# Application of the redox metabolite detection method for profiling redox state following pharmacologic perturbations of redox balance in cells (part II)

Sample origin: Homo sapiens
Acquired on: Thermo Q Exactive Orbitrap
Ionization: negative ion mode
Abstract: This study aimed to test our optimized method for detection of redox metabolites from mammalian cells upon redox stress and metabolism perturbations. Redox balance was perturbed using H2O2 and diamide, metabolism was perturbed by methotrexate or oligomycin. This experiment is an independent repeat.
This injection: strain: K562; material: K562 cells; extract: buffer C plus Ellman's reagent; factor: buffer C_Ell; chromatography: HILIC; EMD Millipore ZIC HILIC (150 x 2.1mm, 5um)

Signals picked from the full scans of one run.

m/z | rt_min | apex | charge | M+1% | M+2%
385.163 | 14.24 | 1.2e5 | 1 | 13 | -
161.009 | 14.24 | 8.9e4 | - | - | -
138.094 | 14.24 | 5.5e4 | - | - | -
467.176 | 14.27 | 1.4e5 | 1 | 15 | -
173.116 | 14.27 | 7.5e4 | - | - | -
128.035 | 14.31 | 9.9e5 | - | - | -
71.014 | 14.31 | 1.1e5 | - | - | -
761.391 | 14.31 | 8.3e4 | - | - | -
213.085 | 14.31 | 7.5e4 | - | - | -
391.181 | 14.35 | 2.9e5 | 1 | 14 | -
229.062 | 14.35 | 2.0e5 | - | - | -
489.158 | 14.35 | 1.3e5 | 1 | 15 | -
407.145 | 14.35 | 8.7e4 | - | - | -
685.256 | 14.35 | 6.0e4 | - | - | -
155.108 | 14.35 | 5.6e4 | - | - | -
96.970 | 14.38 | 6.6e5 | - | - | -
235.079 | 14.42 | 2.8e5 | 1 | 9 | -
90.971 | 14.42 | 2.3e5 | - | - | -
239.140 | 14.42 | 1.1e5 | 1 | 14 | -
122.033 | 14.42 | 9.1e4 | - | - | -
112.988 | 14.42 | 8.1e4 | - | - | -
118.005 | 14.42 | 6.3e4 | - | - | -
128.035 | 14.45 | 1.0e6 | - | - | -
89.024 | 14.45 | 3.4e5 | - | - | -
301.051 | 14.45 | 1.7e5 | - | - | -
279.069 | 14.45 | 8.5e4 | - | - | -
335.027 | 14.45 | 5.8e4 | - | - | -
315.046 | 14.49 | 1.7e5 | 1 | 10 | -
391.041 | 14.49 | 5.6e4 | - | - | -
337.028 | 14.51 | 7.4e4 | - | - | -
121.030 | 14.53 | 7.7e5 | - | - | -
172.958 | 14.53 | 1.3e5 | - | - | -
295.034 | 14.53 | 8.9e4 | - | - | -
94.981 | 14.64 | 9.5e5 | - | - | -
128.035 | 14.64 | 9.0e5 | - | - | -
213.982 | 14.67 | 4.2e5 | 1 | 7 | -
147.030 | 14.67 | 3.4e5 | - | - | -
187.120 | 14.67 | 1.3e5 | - | - | -
112.988 | 14.67 | 6.5e4 | - | - | -
250.145 | 14.78 | 6.5e4 | - | - | -
94.981 | 14.82 | 9.3e5 | - | - | -
194.906 | 14.82 | 9.4e4 | - | - | -
116.929 | 14.86 | 8.7e4 | - | - | -
128.035 | 14.89 | 8.8e5 | - | - | -
112.937 | 14.93 | 6.1e4 | - | - | -
128.035 | 15.00 | 9.7e5 | - | - | -
90.971 | 15.00 | 2.9e5 | - | - | -
224.916 | 15.00 | 1.7e5 | - | - | -
192.920 | 15.00 | 1.1e5 | - | - | -
94.981 | 15.04 | 9.4e5 | - | - | -
87.045 | 15.04 | 1.6e5 | - | - | -
158.944 | 15.04 | 1.5e5 | - | - | -
118.952 | 15.04 | 1.1e5 | - | - | -
220.900 | 15.04 | 5.6e4 | - | - | -
89.024 | 15.15 | 3.2e5 | - | - | -
94.993 | 15.15 | 1.9e5 | - | - | -
260.892 | 15.18 | 6.5e4 | - | - | -
112.988 | 15.18 | 5.6e4 | - | - | -
152.927 | 15.22 | 8.1e4 | - | - | -
78.959 | 15.26 | 1.3e5 | - | - | -
216.929 | 15.26 | 9.2e4 | - | - | -
138.020 | 15.33 | 1.4e5 | - | - | -
121.030 | 15.37 | 6.4e5 | - | - | -
128.035 | 15.55 | 8.1e5 | - | - | -
121.030 | 15.55 | 6.5e5 | - | - | -
213.982 | 15.55 | 5.4e5 | - | - | -
89.025 | 15.55 | 3.2e5 | - | - | -
78.959 | 15.59 | 1.2e5 | - | - | -
96.970 | 15.62 | 4.9e5 | - | - | -
432.943 | 15.62 | 6.2e4 | - | - | -
143.108 | 15.66 | 6.0e5 | - | - | -
115.077 | 15.66 | 4.1e5 | - | - | -
96.970 | 15.73 | 4.5e5 | - | - | -
143.108 | 15.77 | 5.8e5 | - | - | -
100.986 | 15.77 | 2.7e5 | - | - | -
138.020 | 15.77 | 1.2e5 | - | - | -
245.954 | 15.77 | 1.1e5 | - | - | -
444.948 | 15.79 | 2.5e5 | 1 | 21 | 17
128.035 | 15.80 | 8.6e5 | - | - | -
258.892 | 15.80 | 7.6e4 | - | - | -
138.002 | 15.80 | 6.0e4 | - | - | -
91.022 | 15.84 | 9.7e5 | - | - | -
96.970 | 15.84 | 5.0e5 | - | - | -
90.971 | 15.88 | 2.9e5 | - | - | -
78.959 | 15.88 | 1.1e5 | - | - | -
120.972 | 15.91 | 7.4e4 | - | - | -
214.000 | 15.99 | 9.9e4 | - | - | -
141.002 | 16.02 | 6.1e4 | - | - | -
74.994 | 16.02 | 6.1e4 | - | - | -
143.108 | 16.06 | 5.3e5 | - | - | -
115.077 | 16.13 | 3.2e5 | - | - | -
121.030 | 16.17 | 5.6e5 | - | - | -
128.035 | 16.21 | 7.9e5 | - | - | -
143.108 | 16.21 | 5.4e5 | - | - | -
100.986 | 16.32 | 2.5e5 | - | - | -
363.978 | 16.32 | 6.0e4 | - | - | -
128.035 | 16.39 | 7.9e5 | - | - | -
143.108 | 16.39 | 5.8e5 | - | - | -
88.004 | 16.39 | 7.8e4 | - | - | -
89.024 | 16.42 | 3.0e5 | - | - | -
140.966 | 16.46 | 6.1e4 | - | - | -
115.077 | 16.50 | 3.5e5 | - | - | -
78.959 | 16.50 | 1.1e5 | - | - | -
94.981 | 16.53 | 9.3e5 | - | - | -
96.970 | 16.53 | 4.6e5 | - | - | -
166.055 | 16.57 | 3.9e5 | - | - | -
94.993 | 16.57 | 3.0e5 | - | - | -
280.874 | 16.61 | 6.4e4 | - | - | -
94.981 | 16.64 | 8.6e5 | - | - | -
128.035 | 16.68 | 8.6e5 | - | - | -
129.019 | 16.68 | 2.6e5 | - | - | -
176.942 | 16.68 | 6.9e4 | - | - | -
115.076 | 16.79 | 3.3e5 | - | - | -
138.020 | 16.79 | 1.2e5 | - | - | -
156.943 | 16.83 | 2.6e5 | - | - | -
78.959 | 16.83 | 9.7e4 | - | - | -
94.993 | 16.86 | 3.1e5 | - | - | -
128.035 | 16.94 | 7.9e5 | - | - | -
100.986 | 16.94 | 2.6e5 | - | - | -
94.981 | 16.97 | 8.8e5 | - | - | -
121.030 | 16.97 | 5.4e5 | - | - | -
94.993 | 16.97 | 3.2e5 | - | - | -
78.959 | 16.97 | 1.1e5 | - | - | -
89.024 | 17.01 | 2.9e5 | - | - | -
115.077 | 17.19 | 3.1e5 | - | - | -
328.926 | 17.19 | 7.4e4 | 1 | 18 | -
154.960 | 17.19 | 7.0e4 | - | - | -
121.030 | 17.23 | 4.7e5 | - | - | -
128.035 | 17.37 | 8.3e5 | - | - | -
94.981 | 17.41 | 8.7e5 | - | - | -
121.030 | 17.41 | 5.1e5 | - | - | -
94.993 | 17.45 | 3.5e5 | - | - | -
115.077 | 17.45 | 2.6e5 | - | - | -
90.971 | 17.45 | 2.5e5 | - | - | -
250.948 | 17.45 | 1.3e5 | - | - | -
128.035 | 17.48 | 7.3e5 | - | - | -
143.108 | 17.48 | 5.0e5 | - | - | -
89.025 | 17.52 | 2.7e5 | - | - | -
121.030 | 17.63 | 5.1e5 | - | - | -
172.971 | 17.67 | 1.3e5 | - | - | -
94.981 | 17.70 | 8.1e5 | - | - | -
254.919 | 17.70 | 9.9e4 | - | - | -
166.054 | 17.74 | 3.8e5 | - | - | -
89.024 | 17.81 | 2.5e5 | - | - | -
335.017 | 17.81 | 8.2e4 | - | - | -
395.969 | 17.88 | 1.1e5 | - | - | -
194.953 | 17.88 | 9.2e4 | - | - | -
306.986 | 17.88 | 5.5e4 | - | - | -
143.108 | 17.92 | 5.8e5 | - | - | -
115.076 | 17.92 | 3.9e5 | - | - | -
100.986 | 17.92 | 2.9e5 | - | - | -
91.022 | 17.96 | 9.0e5 | - | - | -
94.981 | 17.96 | 7.7e5 | - | - | -
394.966 | 17.96 | 7.2e5 | - | - | -
96.970 | 17.96 | 3.4e5 | - | - | -
135.030 | 17.96 | 2.9e5 | - | - | -
111.009 | 17.96 | 1.2e5 | - | - | -
396.961 | 17.96 | 7.1e4 | - | - | -
121.030 | 17.99 | 4.2e5 | - | - | -
234.945 | 18.07 | 5.5e4 | - | - | -
94.981 | 18.10 | 8.3e5 | - | - | -
128.035 | 18.10 | 7.7e5 | - | - | -
89.024 | 18.10 | 3.3e5 | - | - | -
124.040 | 18.10 | 7.6e4 | - | - | -
94.993 | 18.25 | 3.9e5 | - | - | -
128.035 | 18.29 | 7.6e5 | - | - | -
121.030 | 18.29 | 3.7e5 | - | - | -
143.108 | 18.32 | 5.6e5 | - | - | -
222.915 | 18.36 | 2.1e5 | - | - | -
180.958 | 18.36 | 8.3e4 | - | - | -
156.909 | 18.40 | 1.4e5 | - | - | -
115.077 | 18.47 | 3.6e5 | - | - | -
143.108 | 18.51 | 5.6e5 | - | - | -
100.986 | 18.51 | 4.8e5 | - | - | -
89.024 | 18.51 | 3.4e5 | - | - | -
304.901 | 18.51 | 5.5e4 | - | - | -
262.908 | 18.54 | 1.4e5 | - | - | -
264.908 | 18.54 | 1.1e5 | - | - | -
246.930 | 18.54 | 8.1e4 | - | - | -
394.852 | 18.56 | 7.9e4 | - | - | -
101.061 | 18.58 | 1.7e5 | - | - | -
91.022 | 18.61 | 9.6e5 | 1 | 2 | -
94.981 | 18.61 | 8.3e5 | - | - | -
138.020 | 18.61 | 1.5e5 | - | - | -
328.880 | 18.61 | 1.3e5 | - | - | -
306.922 | 18.61 | 1.0e5 | - | - | -
364.874 | 18.61 | 1.0e5 | - | - | -
436.845 | 18.61 | 9.5e4 | - | - | -
376.866 | 18.61 | 8.1e4 | - | - | -
370.873 | 18.61 | 8.1e4 | - | - | -
397.860 | 18.61 | 7.6e4 | - | - | -
323.883 | 18.61 | 7.1e4 | - | - | -
434.844 | 18.61 | 6.8e4 | - | - | -
670.758 | 18.61 | 6.1e4 | - | - | -
523.820 | 18.61 | 6.0e4 | - | - | -
438.866 | 18.61 | 5.5e4 | - | - | -
344.878 | 18.63 | 1.0e5 | - | - | -
291.895 | 18.63 | 9.6e4 | - | - | -
478.858 | 18.63 | 8.1e4 | - | - | -
417.856 | 18.63 | 7.7e4 | - | - | -
